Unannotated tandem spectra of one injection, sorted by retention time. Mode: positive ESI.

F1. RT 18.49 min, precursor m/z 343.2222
# m/z intensité
229.1534 3
231.0999 5
233.1290 7
237.1080 3
240.1768 10
241.1382 4
243.2290 3
245.1987 3
259.1276 7
261.1751 4
269.1612 8
273.1611 4
283.1616 7
285.1863 4
286.1787 9
287.1244 40
297.1996 9
299.2348 6
301.2198 7
307.1716 17
311.1813 8
313.0459 4
315.2153 84
324.2451 9
325.2188 100
326.3426 4
326.9742 10
327.9400 2

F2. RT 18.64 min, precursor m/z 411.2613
# m/z intensité
133.0172 3
271.1599 4
281.0988 15
282.1713 2
315.2021 2
341.1658 28
351.2135 100
355.1904 8
369.1033 10
375.2660 14
393.2672 16
402.7141 4

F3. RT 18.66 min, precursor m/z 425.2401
# m/z intensité
351.1989 100
351.8335 5
355.1828 10
379.1971 11
407.2793 3

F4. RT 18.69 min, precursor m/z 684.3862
# m/z intensité
184.0898 3
355.0901 3
419.2813 9
429.0858 11
493.3095 4
573.3558 20
667.3013 100
668.0287 3

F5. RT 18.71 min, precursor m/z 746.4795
# m/z intensité
184.0302 24
543.2838 3
559.3929 2
561.2705 8
599.3372 49
600.0027 2
605.5960 36
617.3469 100
655.4341 57
673.3582 41
685.5602 2
703.5035 2
711.4847 63
728.3293 9
729.4602 24

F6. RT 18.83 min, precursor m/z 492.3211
# m/z intensité
324.2575 2
385.2749 4
403.1667 6
403.9476 2
418.2594 3
419.2355 11
421.2820 5
422.2927 4
433.2855 3
435.2480 5
436.2192 25
455.3692 7
456.3341 13
457.3155 5
474.3310 20
475.3060 100
476.1142 5
483.8318 3

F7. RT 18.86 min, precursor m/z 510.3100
# m/z intensité
184.0376 49
191.0140 3
247.0682 15
248.0652 3
287.1354 2
341.2190 2
367.2786 24
368.2906 24
369.2776 100
453.2623 4
454.2643 3
466.3842 2
474.3517 2
492.3626 89
493.3070 10

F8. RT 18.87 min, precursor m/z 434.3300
# m/z intensité
116.9486 17
116.9935 13
126.0080 16
146.0416 14
228.7390 14
295.7756 15
302.3222 14
333.2404 54
434.3306 100

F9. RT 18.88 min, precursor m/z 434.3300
# m/z intensité
333.2235 100
334.2017 38
363.2324 67
364.2463 26
403.3006 12
404.3213 8
415.2932 16
416.3055 12

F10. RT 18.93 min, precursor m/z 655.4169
# m/z intensité
184.0076 7
259.1175 15
298.2874 8
324.2142 3
519.3099 3
581.3425 11
599.3145 31
600.3381 3
625.3966 4
637.4288 100
638.1327 14

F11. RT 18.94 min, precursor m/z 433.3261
# m/z intensité
333.2067 100
345.2200 2
363.2393 66
403.3029 19
415.2954 30
433.3209 29

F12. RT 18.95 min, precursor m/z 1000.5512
# m/z intensité
265.1604 5
325.1167 2
327.1420 4
457.2900 6
475.2606 17
549.3260 100
569.3329 7
741.4092 52
759.4053 62
793.4444 15
833.4748 46
965.4077 30
982.5378 5
983.6033 3

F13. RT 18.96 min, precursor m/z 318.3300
# m/z intensité
106.0858 35
107.0891 12
108.0898 3
299.3133 1
318.3260 100

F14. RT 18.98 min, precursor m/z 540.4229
# m/z intensité
135.0084 2
162.9835 3
181.0069 5
195.0588 15
225.0512 30
270.2186 4
281.1219 100
282.1606 2
286.1937 3
342.1830 13
343.1775 4
358.1993 56
492.3972 5
496.3948 5
497.2763 4
504.4115 2
522.3690 56
523.3683 20

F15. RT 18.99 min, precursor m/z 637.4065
# m/z intensité
188.0344 3
203.0432 9
259.1339 100
379.2302 2
581.3522 17

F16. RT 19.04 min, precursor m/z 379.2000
# m/z intensité
133.0525 3
195.0966 7
196.1292 5
197.1165 3
219.1586 5
267.1520 3
271.2899 2
272.2842 3
279.2049 2
304.2772 3
305.2807 3
309.1667 2
315.2681 2
319.2268 3
322.2599 3
323.1826 100
333.2580 5
335.2800 2
337.2306 2
343.2443 40
344.2385 4
346.2185 14
347.2294 30
351.2079 14
360.3085 6
361.2726 40
362.2316 6

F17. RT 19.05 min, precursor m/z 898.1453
# m/z intensité
339.9630 11
496.0829 2
524.1052 100
542.0845 11
837.5795 3
880.6799 6
881.2888 7

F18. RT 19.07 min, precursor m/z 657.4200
# m/z intensité
259.1726 4
260.1253 4
261.2468 4
298.3424 6
299.3080 6
325.2991 3
341.2753 6
526.5022 5
537.3621 5
540.4485 5
559.4519 3
579.4172 4
580.5417 2
583.3923 6
597.3638 17
598.8790 4
600.3507 7
601.3503 15
602.3323 4
611.4285 13
621.4903 3
622.3935 7
623.4396 3
627.5010 14
639.2946 100
640.2496 49
641.3118 4
648.8632 4

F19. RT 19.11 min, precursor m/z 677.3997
# m/z intensité
183.9725 3
595.3875 2
617.4329 82
618.0351 3
647.4841 3
659.3828 6
660.4668 100

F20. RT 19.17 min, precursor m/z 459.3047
# m/z intensité
205.0761 2
219.0829 3
233.1214 3
264.1419 7
278.1291 2
290.0788 31
292.1489 5
298.2654 3
299.2831 3
308.1749 5
311.1453 25
325.1833 36
336.2129 4
339.1820 28
353.2066 9
366.2407 36
367.2196 8
383.2577 100
385.1866 2
386.2157 3
396.2548 69
399.2232 2
403.1894 42
413.2913 7
423.2240 2
441.3090 18
442.2945 75

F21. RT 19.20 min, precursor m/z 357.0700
# m/z intensité
175.1345 3
217.1391 4
233.1934 6
245.1678 6
255.1362 4
259.1457 5
266.9652 25
267.9547 25
268.9377 100
271.0275 6
273.1819 5
283.1475 6
285.0785 6
287.0662 16
297.2772 6
299.1165 7
300.1852 15
301.1134 65
311.2072 8
315.2303 9
319.3823 4
321.1917 8
325.2194 5
329.2560 12
338.2224 16
339.1946 91
340.1389 11
341.0160 21

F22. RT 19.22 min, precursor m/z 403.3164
# m/z intensité
143.0558 6
251.1538 33
303.1902 10
311.2315 6
315.2045 21
321.2321 5
329.1893 3
333.2229 100
343.2137 3
347.1693 10
367.2177 2
385.2361 15

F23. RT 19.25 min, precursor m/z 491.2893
# m/z intensité
183.0627 10
193.1348 18
221.0728 36
239.1175 28
351.2836 2
389.2104 4
391.2216 4
399.2377 4
417.2187 27
421.2637 3
435.2163 100
447.2838 16
453.3551 2
455.2923 22
463.3173 2
473.2774 75

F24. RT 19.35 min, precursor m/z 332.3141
# m/z intensité
118.0665 4
122.0280 53
261.2111 2
270.3269 3
271.1557 1
275.1974 1
284.2827 50
285.2178 2
296.3431 3
313.1544 2
314.2739 40
315.1701 3
332.3118 100

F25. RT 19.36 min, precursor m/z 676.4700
# m/z intensité
184.0435 9
477.2168 4
528.4074 2
529.3865 4
545.3132 7
546.3195 39
547.3492 57
563.3622 3
564.3348 11
585.4747 14
602.2954 34
603.3811 100
641.4848 21
658.6771 15
659.4700 78

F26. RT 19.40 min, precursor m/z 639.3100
# m/z intensité
526.3168 5
527.3737 4
581.7287 33
582.3634 100
583.1786 44

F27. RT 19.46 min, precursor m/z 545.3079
# m/z intensité
183.1126 2
184.1169 3
207.0796 2
209.1174 3
235.1434 4
253.1524 3
291.1353 3
309.1470 4
323.1915 6
433.2195 6
471.2493 10
485.3550 13
486.3181 4
489.2421 37
509.3022 2
517.3276 6
527.3434 100
528.3864 86
529.2530 2

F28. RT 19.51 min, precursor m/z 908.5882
# m/z intensité
272.2755 43
286.9956 14
500.2706 9
515.1638 9
631.3390 9
648.5955 18
687.2444 11
761.4216 9
767.5831 9
772.4608 12
775.3737 11
791.4141 16
792.3163 8
798.5463 11
807.7687 10
821.6852 9
822.5165 9
848.6790 39
849.5788 22
851.3224 10
852.4930 12
861.4240 11
864.5048 10
872.8624 15
873.5604 31
890.6116 100
891.7870 65
893.5226 10

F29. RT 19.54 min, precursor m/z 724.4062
# m/z intensité
259.0471 3
266.2593 2
361.2287 33
364.2482 100
583.4736 6
590.4488 2
600.6823 4
601.5710 2
626.6054 5
637.2380 12
639.3192 3
648.4956 2
650.5546 2
664.5233 11
665.4860 2
668.4580 6
675.6211 3
678.6162 2
680.4500 3
681.6133 4
688.4254 4
689.4769 7
690.5743 8
692.5240 5
694.4860 6
706.5291 43
707.5082 59
716.2984 2

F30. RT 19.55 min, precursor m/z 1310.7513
# m/z intensité
531.5061 2
630.5860 2
659.4999 1
720.1171 2
748.8907 2
793.5505 2
814.5420 4
875.5102 2
1007.0120 1
1028.7140 5
1154.6897 1
1249.3186 3
1267.5178 2
1275.8059 10
1292.8561 1
1294.0538 5
1310.7538 100

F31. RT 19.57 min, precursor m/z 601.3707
# m/z intensité
263.1996 4
265.1964 4
313.2803 3
314.3157 3
315.2755 3
317.2029 2
319.2457 5
333.2784 2
339.2206 3
341.2207 6
342.4101 2
345.2573 4
351.1464 14
369.2855 4
381.2342 3
527.3651 5
529.4029 4
541.3800 3
545.3455 15
555.4227 3
559.3008 2
565.4089 10
566.4206 5
571.3129 100
582.5209 2
583.4200 37
584.3587 19
593.0430 6

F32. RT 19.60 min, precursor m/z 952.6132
# m/z intensité
315.1505 11
316.0169 14
339.3075 9
340.3528 9
477.3796 11
549.3624 11
580.6647 11
614.4799 9
633.4016 22
681.4403 14
699.5237 13
733.6545 12
798.7503 10
806.4454 14
811.0704 10
811.6791 13
846.6907 12
867.5811 55
890.3073 10
892.6895 22
896.5869 36
905.5343 11
906.5701 15
916.5104 16
917.5423 18
923.6129 11
934.6273 100
935.6987 92

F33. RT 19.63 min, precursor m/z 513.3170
# m/z intensité
135.0977 10
184.0192 10
185.0079 7
186.1053 6
191.0371 16
209.0515 68
221.0811 8
225.1397 5
229.0554 5
241.1106 5
265.1321 30
270.2711 5
288.2462 5
341.1498 32
399.2654 6
415.2215 11
421.2338 10
439.2394 6
443.1966 8
453.2782 7
457.2422 81
467.3477 17
468.3754 7
469.2826 23
477.3502 11
494.3463 70
495.3531 100
496.3268 42

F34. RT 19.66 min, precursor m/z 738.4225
# m/z intensité
184.0094 5
361.2493 11
378.2858 26
425.0695 5
495.4473 6
496.3598 7
551.5732 5
553.5294 31
597.4979 33
604.5006 54
619.5519 5
637.3367 84
640.5874 19
647.4717 7
651.3343 5
653.2265 6
664.4418 6
665.4249 14
668.3236 8
678.4818 10
679.6347 7
682.3456 14
695.6031 6
702.4628 14
703.4481 20
708.3962 9
720.5073 100
721.5366 46

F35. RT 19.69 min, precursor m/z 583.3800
# m/z intensité
203.0843 2
219.1082 100
454.1306 2
510.1194 3
526.2064 11
527.2478 70
565.4297 2
566.3887 4

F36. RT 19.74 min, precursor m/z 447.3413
# m/z intensité
159.1165 6
347.2306 42
348.2927 5
359.2528 100
360.2372 10
365.2525 2
391.2237 9
401.2274 14
411.3034 6
417.3348 7
428.2974 2
429.3163 79
430.3443 19
431.1205 22
447.3371 92

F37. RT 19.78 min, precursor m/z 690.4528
# m/z intensité
505.1720 9
543.3439 11
559.8723 2
561.2966 95
599.3402 22
617.2764 100
655.4305 8
672.5260 7
673.3846 15
681.5917 6

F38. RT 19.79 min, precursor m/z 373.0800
# m/z intensité
303.1815 12
317.1355 4
327.2079 70
354.3556 2
355.2431 8
356.0963 4
357.0504 100

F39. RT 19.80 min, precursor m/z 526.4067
# m/z intensité
195.0876 2
211.0494 6
267.1313 4
326.1803 8
344.2043 100
385.2666 7
469.1323 21
470.1273 17
471.1595 2
508.3480 7
509.4080 4

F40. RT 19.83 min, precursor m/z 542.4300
# m/z intensité
195.1017 19
196.1081 13
197.1029 2
281.1804 33
282.1665 37
283.1800 9
311.2033 3
341.2159 3
358.2433 60
359.2336 100
360.2251 32
497.4404 2
523.4904 5
524.4663 3
525.3741 3

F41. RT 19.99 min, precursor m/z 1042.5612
# m/z intensité
289.1366 15
493.2544 55
573.3865 13
609.3312 2
737.3518 3
759.4414 2
777.4152 100
857.4672 32
909.5251 4
927.4469 7
1025.6129 12

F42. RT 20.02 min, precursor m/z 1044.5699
# m/z intensité
289.1462 21
290.1920 11
291.1402 4
493.2589 26
494.2424 43
495.2429 26
573.3418 4
574.4237 10
575.4203 11
610.4457 3
739.3853 4
743.6636 3
760.5742 2
777.4288 16
778.4535 67
779.4354 100
857.6107 3
858.5200 9
859.4827 33
869.2444 2
911.5831 8
928.3983 3
929.6135 10
991.7087 2
1009.7278 3
1026.6600 6
1027.6373 24
1044.5842 11

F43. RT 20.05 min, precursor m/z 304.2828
# m/z intensité
74.0845 8
106.0738 3
118.0704 5
122.0625 84
191.1656 3
205.2137 2
230.1309 3
233.2377 5
234.1124 4
244.2188 2
247.2437 5
248.1921 8
256.2670 100
257.2289 5
258.2275 6
268.2906 4
269.3347 8
271.2380 11
272.3102 7
276.2951 2
285.2670 16
286.2611 71
287.1776 37

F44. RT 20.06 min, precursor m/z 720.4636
# m/z intensité
183.9980 100
259.1437 10
521.4160 5
535.3845 7
538.3759 8
543.4077 11
579.4655 17
599.3719 20
614.3237 7
617.4832 8
622.5378 7
629.3007 8
637.4426 75
647.4258 5
650.3934 5
655.3949 73
657.8458 6
660.4136 10
664.4206 7
674.4423 14
676.4470 6
684.5202 70
685.4119 19
690.5956 5
702.4119 54
703.4488 37
711.8420 7
720.4711 38

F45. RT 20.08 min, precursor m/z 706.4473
# m/z intensité
183.9993 62
185.0191 4
291.1740 3
349.3386 2
441.4441 2
521.1997 23
559.3106 11
565.3946 5
570.4948 3
577.2487 100
580.3673 4
615.3423 9
632.7590 5
633.4067 12
645.4559 3
646.5815 3
650.3518 3
660.6876 2
670.4335 5
671.4647 9
688.4990 28
689.4175 24
706.4489 15

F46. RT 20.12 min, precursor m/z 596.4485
# m/z intensité
140.9718 3
209.0852 2
237.0671 8
281.1143 21
286.3106 3
293.1304 4
304.2394 5
337.1668 100
338.3217 3
358.1308 2
414.2451 41
453.1869 4
527.1727 5
537.2330 2
566.3994 4
578.3585 11
579.3868 13

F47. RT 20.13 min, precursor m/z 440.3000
# m/z intensité
267.2440 3
284.2648 8
285.2711 24
286.2539 10
397.2613 6
420.4122 4
421.3014 100
422.2800 80
423.2708 2

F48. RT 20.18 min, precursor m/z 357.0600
# m/z intensité
266.9572 25
267.9670 27
268.9698 100
269.9570 4
271.0601 4
283.2198 2
285.0429 2
286.0389 3
287.0266 9
296.3230 7
299.1304 2
300.1967 3
301.1270 16
311.2388 2
313.1805 2
315.2656 3
321.3209 5
329.2029 5
338.3338 6
339.2233 30
340.2643 5
341.0167 11

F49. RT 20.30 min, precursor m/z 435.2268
# m/z intensité
305.0753 5
323.1045 20
361.1728 26
379.1354 100
379.7542 5
417.2290 14

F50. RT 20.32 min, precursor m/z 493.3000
# m/z intensité
184.0419 12
324.1826 7
325.1516 4
380.1481 5
381.1447 5
418.2321 3
419.2145 4
435.2223 5
436.2343 41
437.2304 100
475.3000 5
476.3164 4

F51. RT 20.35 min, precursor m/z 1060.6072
# m/z intensité
251.1812 4
265.2133 5
325.3045 2
327.2097 3
535.3317 27
549.4207 30
609.3638 4
611.4658 4
777.3969 4
779.5345 3
793.5634 2
819.4706 85
820.4144 3
833.4755 100
943.8844 2
1025.7167 4
1042.8330 9
1043.6273 23

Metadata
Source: Homo sapiens
Instrument: LTQ Orbitrap Velos
Preparation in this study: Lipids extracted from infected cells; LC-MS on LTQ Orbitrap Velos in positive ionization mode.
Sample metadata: material: cells; time: 0 h post-infection; dose: MOI 5; strain: 2B4; treatment: icSARS-CoV infection; method: lipidomics, positive ionization, LTQ Orbitrap Velos
Data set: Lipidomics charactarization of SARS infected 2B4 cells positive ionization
